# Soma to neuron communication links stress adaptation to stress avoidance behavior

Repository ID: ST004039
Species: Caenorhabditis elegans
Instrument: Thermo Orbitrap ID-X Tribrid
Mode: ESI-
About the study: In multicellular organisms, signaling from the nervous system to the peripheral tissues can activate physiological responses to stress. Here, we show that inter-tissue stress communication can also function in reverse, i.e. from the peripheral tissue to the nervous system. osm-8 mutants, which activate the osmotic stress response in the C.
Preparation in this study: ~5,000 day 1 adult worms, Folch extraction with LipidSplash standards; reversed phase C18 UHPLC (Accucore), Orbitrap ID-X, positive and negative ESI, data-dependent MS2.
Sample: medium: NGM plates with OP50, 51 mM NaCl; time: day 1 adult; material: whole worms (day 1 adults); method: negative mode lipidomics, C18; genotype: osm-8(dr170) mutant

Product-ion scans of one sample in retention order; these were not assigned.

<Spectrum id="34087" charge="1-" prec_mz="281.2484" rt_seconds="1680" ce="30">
<x>281.249 281.183 281.330 281.141 281.312</x>
<rel_int>100 1 1 1 1</rel_int>
</Spectrum>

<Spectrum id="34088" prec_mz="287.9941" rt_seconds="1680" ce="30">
<x>59.014 227.973 90.988</x>
<rel_int>100 15 7</rel_int>
</Spectrum>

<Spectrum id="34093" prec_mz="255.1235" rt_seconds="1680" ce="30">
<x>55.980</x>
<rel_int>100</rel_int>
</Spectrum>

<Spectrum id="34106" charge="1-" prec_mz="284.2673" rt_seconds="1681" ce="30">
<x>284.268 59.014 77.921</x>
<rel_int>100 12 9</rel_int>
</Spectrum>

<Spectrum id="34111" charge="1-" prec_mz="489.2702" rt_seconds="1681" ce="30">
<x>87.009 59.014 61.988 424.405 154.175</x>
<rel_int>100 93 63 56 52</rel_int>
</Spectrum>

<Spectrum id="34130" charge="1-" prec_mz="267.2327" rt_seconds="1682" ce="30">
<x>267.233 58.681</x>
<rel_int>100 6</rel_int>
</Spectrum>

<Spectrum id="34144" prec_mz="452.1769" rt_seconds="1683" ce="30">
<x>61.988 82.662 86.567 195.790 145.559 187.264 149.404</x>
<rel_int>100 20 19 18 18 18 17</rel_int>
</Spectrum>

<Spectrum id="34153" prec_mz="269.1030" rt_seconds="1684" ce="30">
<x>199.058 107.136</x>
<rel_int>100 95</rel_int>
</Spectrum>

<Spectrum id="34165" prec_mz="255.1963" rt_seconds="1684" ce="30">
<x>255.197 167.071</x>
<rel_int>100 8</rel_int>
</Spectrum>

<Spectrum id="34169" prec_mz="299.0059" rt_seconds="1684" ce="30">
<x>217.003 59.014 174.993 50.045 108.088 172.192</x>
<rel_int>100 23 18 12 11 11</rel_int>
</Spectrum>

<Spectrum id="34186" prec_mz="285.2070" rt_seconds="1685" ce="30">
<x>285.208 59.014 87.009 156.858 69.007</x>
<rel_int>100 86 54 49 46</rel_int>
</Spectrum>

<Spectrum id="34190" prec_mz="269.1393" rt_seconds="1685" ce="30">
<x>269.139 174.155</x>
<rel_int>100 62</rel_int>
</Spectrum>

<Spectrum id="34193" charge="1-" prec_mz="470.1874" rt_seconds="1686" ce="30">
<x>61.988 234.986 359.357 71.005</x>
<rel_int>100 29 26 23</rel_int>
</Spectrum>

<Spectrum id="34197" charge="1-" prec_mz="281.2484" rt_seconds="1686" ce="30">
<x>281.248 281.183 281.330 281.141 281.312</x>
<rel_int>100 1 1 1 1</rel_int>
</Spectrum>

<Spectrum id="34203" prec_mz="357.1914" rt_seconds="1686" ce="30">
<x>59.014 357.188 87.009 143.072 100.968 100.918 151.975</x>
<rel_int>100 53 48 43 39 37 36</rel_int>
</Spectrum>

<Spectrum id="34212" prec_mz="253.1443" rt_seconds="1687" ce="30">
<x>209.156</x>
<rel_int>100</rel_int>
</Spectrum>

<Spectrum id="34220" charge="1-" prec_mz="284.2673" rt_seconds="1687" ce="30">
<x>284.268 278.144 121.030 59.014 188.950</x>
<rel_int>100 11 11 11 10</rel_int>
</Spectrum>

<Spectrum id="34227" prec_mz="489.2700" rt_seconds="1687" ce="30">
<x>59.014 384.535 100.934 122.631 89.606 52.773 233.593</x>
<rel_int>100 52 52 52 46 45 44</rel_int>
</Spectrum>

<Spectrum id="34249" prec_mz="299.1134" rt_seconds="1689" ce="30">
<x>217.003 59.014 230.752 226.104</x>
<rel_int>100 18 11 11</rel_int>
</Spectrum>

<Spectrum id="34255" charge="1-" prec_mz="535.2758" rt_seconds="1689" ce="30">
<x>100.934 61.988 400.312 195.794</x>
<rel_int>100 78 51 48</rel_int>
</Spectrum>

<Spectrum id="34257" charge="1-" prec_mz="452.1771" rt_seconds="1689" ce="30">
<x>61.988 112.772 394.917 436.337 153.255 52.415</x>
<rel_int>100 32 24 24 24 21</rel_int>
</Spectrum>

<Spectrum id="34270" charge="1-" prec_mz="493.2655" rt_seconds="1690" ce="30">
<x>61.988 66.083 392.823 166.407</x>
<rel_int>100 18 17 17</rel_int>
</Spectrum>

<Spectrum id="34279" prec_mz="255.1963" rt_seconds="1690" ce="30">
<x>255.197 128.834</x>
<rel_int>100 10</rel_int>
</Spectrum>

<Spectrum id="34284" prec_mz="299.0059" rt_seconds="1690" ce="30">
<x>217.002 59.014 87.009 91.029</x>
<rel_int>100 31 20 10</rel_int>
</Spectrum>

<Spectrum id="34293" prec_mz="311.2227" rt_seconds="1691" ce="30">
<x>311.222 59.013 93.964 80.073</x>
<rel_int>100 65 59 50</rel_int>
</Spectrum>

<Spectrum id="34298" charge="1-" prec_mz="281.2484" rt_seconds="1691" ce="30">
<x>281.249 281.183 281.330</x>
<rel_int>100 1 1</rel_int>
</Spectrum>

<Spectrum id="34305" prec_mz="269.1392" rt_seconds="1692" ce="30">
<x>150.186</x>
<rel_int>100</rel_int>
</Spectrum>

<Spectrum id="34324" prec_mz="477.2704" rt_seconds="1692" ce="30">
<x>59.014 61.988 108.295 445.796 56.279</x>
<rel_int>100 69 36 33 33</rel_int>
</Spectrum>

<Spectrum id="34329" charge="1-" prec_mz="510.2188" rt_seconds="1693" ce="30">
<x>61.988 69.128 132.539 54.648 212.678 60.421 286.368</x>
<rel_int>100 33 31 29 28 27 27</rel_int>
</Spectrum>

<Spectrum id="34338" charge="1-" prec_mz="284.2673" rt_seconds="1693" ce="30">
<x>284.267 121.031 69.999 147.136</x>
<rel_int>100 12 10 10</rel_int>
</Spectrum>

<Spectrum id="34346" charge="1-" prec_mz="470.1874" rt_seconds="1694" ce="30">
<x>61.988 61.642 112.364 143.935</x>
<rel_int>100 20 18 17</rel_int>
</Spectrum>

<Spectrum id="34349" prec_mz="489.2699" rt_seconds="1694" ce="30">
<x>59.014 61.988 87.009 71.911 368.416 106.035 344.851 368.875</x>
<rel_int>100 70 65 44 44 43 43 42</rel_int>
</Spectrum>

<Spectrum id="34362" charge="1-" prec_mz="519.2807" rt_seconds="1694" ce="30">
<x>59.014 100.933 99.045 130.036 173.046 120.083 252.825</x>
<rel_int>100 89 76 74 62 60 58</rel_int>
</Spectrum>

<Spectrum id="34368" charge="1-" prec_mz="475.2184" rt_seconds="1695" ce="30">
<x>217.003 59.014 99.045 371.652 161.855 170.945</x>
<rel_int>100 65 45 35 30 29</rel_int>
</Spectrum>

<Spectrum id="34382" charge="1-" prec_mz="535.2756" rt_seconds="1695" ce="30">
<x>73.745 61.989 56.977 521.563 89.497 64.189</x>
<rel_int>100 83 81 78 77 72</rel_int>
</Spectrum>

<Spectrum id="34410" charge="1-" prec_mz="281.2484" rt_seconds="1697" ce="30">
<x>281.249 281.183 281.331 281.141</x>
<rel_int>100 1 1 1</rel_int>
</Spectrum>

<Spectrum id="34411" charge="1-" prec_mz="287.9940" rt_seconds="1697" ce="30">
<x>59.014 227.974 68.937</x>
<rel_int>100 12 9</rel_int>
</Spectrum>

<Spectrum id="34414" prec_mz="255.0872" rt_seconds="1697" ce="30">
<x>56.904</x>
<rel_int>100</rel_int>
</Spectrum>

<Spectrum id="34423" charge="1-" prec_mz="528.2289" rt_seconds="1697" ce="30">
<x>61.988 517.153 155.822 124.195 114.162 193.589</x>
<rel_int>100 27 27 27 25 24</rel_int>
</Spectrum>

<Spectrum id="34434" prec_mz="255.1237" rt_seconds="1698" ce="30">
<x>87.009</x>
<rel_int>100</rel_int>
</Spectrum>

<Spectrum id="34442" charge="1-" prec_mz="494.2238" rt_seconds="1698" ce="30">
<x>61.988 219.750 453.498 212.589 74.525</x>
<rel_int>100 22 21 20 18</rel_int>
</Spectrum>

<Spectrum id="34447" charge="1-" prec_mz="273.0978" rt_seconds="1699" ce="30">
<x>59.014 213.077 273.100 113.061</x>
<rel_int>100 96 66 30</rel_int>
</Spectrum>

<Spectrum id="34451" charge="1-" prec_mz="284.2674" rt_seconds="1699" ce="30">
<x>284.268 213.704 114.392 87.284 93.271</x>
<rel_int>100 11 10 9 9</rel_int>
</Spectrum>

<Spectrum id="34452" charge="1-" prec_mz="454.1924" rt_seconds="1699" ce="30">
<x>61.988 378.195 257.806 98.860</x>
<rel_int>100 24 24 24</rel_int>
</Spectrum>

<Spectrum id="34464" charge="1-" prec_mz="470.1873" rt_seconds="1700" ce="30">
<x>61.988 364.789 57.644 51.649 300.844 61.605 157.425</x>
<rel_int>100 31 30 29 28 28 28</rel_int>
</Spectrum>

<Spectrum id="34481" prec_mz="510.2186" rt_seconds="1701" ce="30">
<x>61.988 221.475 239.668 168.803 82.557 72.077 104.787</x>
<rel_int>100 34 30 29 28 26 26</rel_int>
</Spectrum>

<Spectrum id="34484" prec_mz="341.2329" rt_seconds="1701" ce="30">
<x>341.236 59.014 57.557 97.840 101.516 286.944 70.444 163.617</x>
<rel_int>100 96 88 85 77 73 73 72</rel_int>
</Spectrum>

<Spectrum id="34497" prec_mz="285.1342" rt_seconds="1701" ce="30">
<x>59.014</x>
<rel_int>100</rel_int>
</Spectrum>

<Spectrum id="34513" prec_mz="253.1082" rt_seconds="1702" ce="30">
<x>209.155 121.690 70.187 53.906 251.418 73.568</x>
<rel_int>100 36 32 31 30 30</rel_int>
</Spectrum>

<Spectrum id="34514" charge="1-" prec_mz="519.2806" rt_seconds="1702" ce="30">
<x>112.987 61.988 235.184 230.115 201.895 268.811</x>
<rel_int>100 99 96 92 86 78</rel_int>
</Spectrum>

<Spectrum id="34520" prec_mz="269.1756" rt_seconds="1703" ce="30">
<x>269.179 92.025</x>
<rel_int>100 59</rel_int>
</Spectrum>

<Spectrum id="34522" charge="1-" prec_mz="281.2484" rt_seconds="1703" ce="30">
<x>281.248 281.183 281.330 281.141 281.312</x>
<rel_int>100 1 1 1 1</rel_int>
</Spectrum>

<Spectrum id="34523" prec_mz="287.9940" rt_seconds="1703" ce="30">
<x>59.014 247.961 166.002</x>
<rel_int>100 8 8</rel_int>
</Spectrum>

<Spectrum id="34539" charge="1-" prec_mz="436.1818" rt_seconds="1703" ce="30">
<x>61.988 321.585 63.330</x>
<rel_int>100 24 23</rel_int>
</Spectrum>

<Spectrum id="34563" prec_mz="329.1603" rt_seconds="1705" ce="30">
<x>59.014 329.163 143.071 87.009 74.060</x>
<rel_int>100 88 39 32 31</rel_int>
</Spectrum>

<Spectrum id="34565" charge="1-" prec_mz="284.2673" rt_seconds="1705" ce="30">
<x>284.268 59.014 123.587 209.446 70.291 161.494 202.027 265.487 89.753 100.149 93.853</x>
<rel_int>100 14 12 12 11 10 10 10 10 9 9</rel_int>
</Spectrum>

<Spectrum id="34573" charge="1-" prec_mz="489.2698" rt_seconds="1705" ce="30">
<x>59.014 61.988 87.009 132.919</x>
<rel_int>100 67 63 52</rel_int>
</Spectrum>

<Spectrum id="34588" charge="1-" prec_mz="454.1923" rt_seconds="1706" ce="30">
<x>61.988 63.009 263.849 295.717</x>
<rel_int>100 32 29 28</rel_int>
</Spectrum>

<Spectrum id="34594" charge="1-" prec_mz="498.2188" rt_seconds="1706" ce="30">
<x>61.988 77.897 187.028 352.251 131.884 237.025</x>
<rel_int>100 28 26 21 21 20</rel_int>
</Spectrum>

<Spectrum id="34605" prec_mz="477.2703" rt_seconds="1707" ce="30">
<x>59.014 61.988 217.004 87.869 73.083 351.388 330.828</x>
<rel_int>100 51 33 31 30 27 26</rel_int>
</Spectrum>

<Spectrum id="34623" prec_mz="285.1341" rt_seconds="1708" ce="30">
<x>59.014</x>
<rel_int>100</rel_int>
</Spectrum>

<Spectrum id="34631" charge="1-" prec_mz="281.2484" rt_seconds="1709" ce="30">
<x>281.249 281.183 281.330 281.312</x>
<rel_int>100 1 1 1</rel_int>
</Spectrum>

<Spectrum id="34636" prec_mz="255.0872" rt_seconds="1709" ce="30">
<x>255.232 255.197 255.163 255.259 255.124</x>
<rel_int>100 10 1 1 1</rel_int>
</Spectrum>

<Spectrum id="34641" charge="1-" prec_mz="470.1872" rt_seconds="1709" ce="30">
<x>61.988 441.575 187.929 51.074</x>
<rel_int>100 23 20 18</rel_int>
</Spectrum>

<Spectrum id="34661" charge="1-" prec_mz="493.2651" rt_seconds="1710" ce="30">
<x>61.988 59.014 57.035 116.073 209.840</x>
<rel_int>100 61 60 44 43</rel_int>
</Spectrum>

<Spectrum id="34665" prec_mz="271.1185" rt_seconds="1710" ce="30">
<x>271.120 57.035</x>
<rel_int>100 38</rel_int>
</Spectrum>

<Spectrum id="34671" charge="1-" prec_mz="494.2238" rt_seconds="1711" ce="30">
<x>61.988 142.996 125.582 71.902 52.527</x>
<rel_int>100 30 27 27 26</rel_int>
</Spectrum>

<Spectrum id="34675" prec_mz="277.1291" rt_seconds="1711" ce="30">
<x>59.014 217.109 141.912 186.056</x>
<rel_int>100 87 58 50</rel_int>
</Spectrum>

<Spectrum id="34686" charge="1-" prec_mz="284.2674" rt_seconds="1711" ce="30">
<x>284.267 59.014 151.973 61.906</x>
<rel_int>100 21 11 10</rel_int>
</Spectrum>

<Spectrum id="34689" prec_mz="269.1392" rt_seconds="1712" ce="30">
<x>64.888</x>
<rel_int>100</rel_int>
</Spectrum>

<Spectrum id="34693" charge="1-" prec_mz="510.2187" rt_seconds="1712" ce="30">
<x>61.988 79.302 59.853 59.932</x>
<rel_int>100 18 17 17</rel_int>
</Spectrum>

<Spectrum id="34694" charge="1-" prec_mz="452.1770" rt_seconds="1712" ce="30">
<x>61.988 184.070 110.489 130.140 66.825</x>
<rel_int>100 23 23 22 21</rel_int>
</Spectrum>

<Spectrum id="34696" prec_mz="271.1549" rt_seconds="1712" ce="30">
<x>271.154 152.982</x>
<rel_int>100 91</rel_int>
</Spectrum>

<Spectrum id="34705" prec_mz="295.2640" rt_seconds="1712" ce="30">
<x>295.266 90.531</x>
<rel_int>100 9</rel_int>
</Spectrum>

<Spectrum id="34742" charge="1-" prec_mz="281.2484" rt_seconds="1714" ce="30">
<x>281.249 281.183 281.330 281.312 281.141</x>
<rel_int>100 1 1 1 1</rel_int>
</Spectrum>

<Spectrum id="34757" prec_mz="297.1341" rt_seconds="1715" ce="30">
<x>121.839</x>
<rel_int>100</rel_int>
</Spectrum>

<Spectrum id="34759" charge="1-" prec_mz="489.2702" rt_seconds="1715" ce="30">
<x>59.014 61.988 100.934 116.901</x>
<rel_int>100 73 48 46</rel_int>
</Spectrum>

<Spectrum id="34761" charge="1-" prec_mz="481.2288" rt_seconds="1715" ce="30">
<x>69.605 335.160 152.720</x>
<rel_int>100 88 84</rel_int>
</Spectrum>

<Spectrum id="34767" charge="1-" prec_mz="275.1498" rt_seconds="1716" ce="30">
<x>275.153 59.014 88.874 51.069</x>
<rel_int>100 95 35 35</rel_int>
</Spectrum>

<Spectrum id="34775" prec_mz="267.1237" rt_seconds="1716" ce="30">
<x>79.257 52.408 61.739 164.253 147.358 66.621 117.528 58.388 70.221</x>
<rel_int>100 97 95 95 95 94 93 90 88</rel_int>
</Spectrum>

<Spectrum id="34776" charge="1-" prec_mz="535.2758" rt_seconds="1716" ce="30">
<x>61.988 158.975 350.716 125.721</x>
<rel_int>100 88 70 62</rel_int>
</Spectrum>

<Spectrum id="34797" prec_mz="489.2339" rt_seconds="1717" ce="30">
<x>59.014 87.009 158.977 61.989 82.921</x>
<rel_int>100 65 64 63 53</rel_int>
</Spectrum>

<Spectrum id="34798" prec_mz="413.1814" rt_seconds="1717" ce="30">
<x>59.014 100.989 349.044 58.903 117.886 87.901 211.929</x>
<rel_int>100 54 53 47 46 45 43</rel_int>
</Spectrum>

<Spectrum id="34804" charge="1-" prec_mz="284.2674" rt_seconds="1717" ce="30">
<x>284.267 73.260 98.798 94.586 62.284 123.393 98.789 138.780 179.167</x>
<rel_int>100 10 9 9 9 9 8 8 7</rel_int>
</Spectrum>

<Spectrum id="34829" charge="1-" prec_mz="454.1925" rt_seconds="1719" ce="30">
<x>61.988 213.953 72.054 372.772</x>
<rel_int>100 24 23 22</rel_int>
</Spectrum>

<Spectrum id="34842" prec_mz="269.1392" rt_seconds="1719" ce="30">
<x>67.078</x>
<rel_int>100</rel_int>
</Spectrum>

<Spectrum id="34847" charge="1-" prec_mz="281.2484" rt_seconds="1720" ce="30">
<x>281.249 281.183 281.330 281.312 281.141</x>
<rel_int>100 1 1 1 1</rel_int>
</Spectrum>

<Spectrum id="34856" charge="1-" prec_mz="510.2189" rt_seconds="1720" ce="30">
<x>61.988 122.385 354.524 92.530 240.534 70.110 111.208 59.133 302.448</x>
<rel_int>100 26 25 23 22 21 21 20 20</rel_int>
</Spectrum>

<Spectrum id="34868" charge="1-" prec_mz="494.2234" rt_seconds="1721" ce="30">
<x>61.988 69.541 123.215 227.644 194.791 73.544 84.919</x>
<rel_int>100 22 22 21 21 18 17</rel_int>
</Spectrum>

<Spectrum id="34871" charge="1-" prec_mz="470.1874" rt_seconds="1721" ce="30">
<x>61.988 98.803 231.114 92.146 53.472 392.485 170.376</x>
<rel_int>100 29 28 27 25 25 25</rel_int>
</Spectrum>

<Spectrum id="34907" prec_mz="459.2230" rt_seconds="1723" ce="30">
<x>59.014 112.986 210.926</x>
<rel_int>100 56 42</rel_int>
</Spectrum>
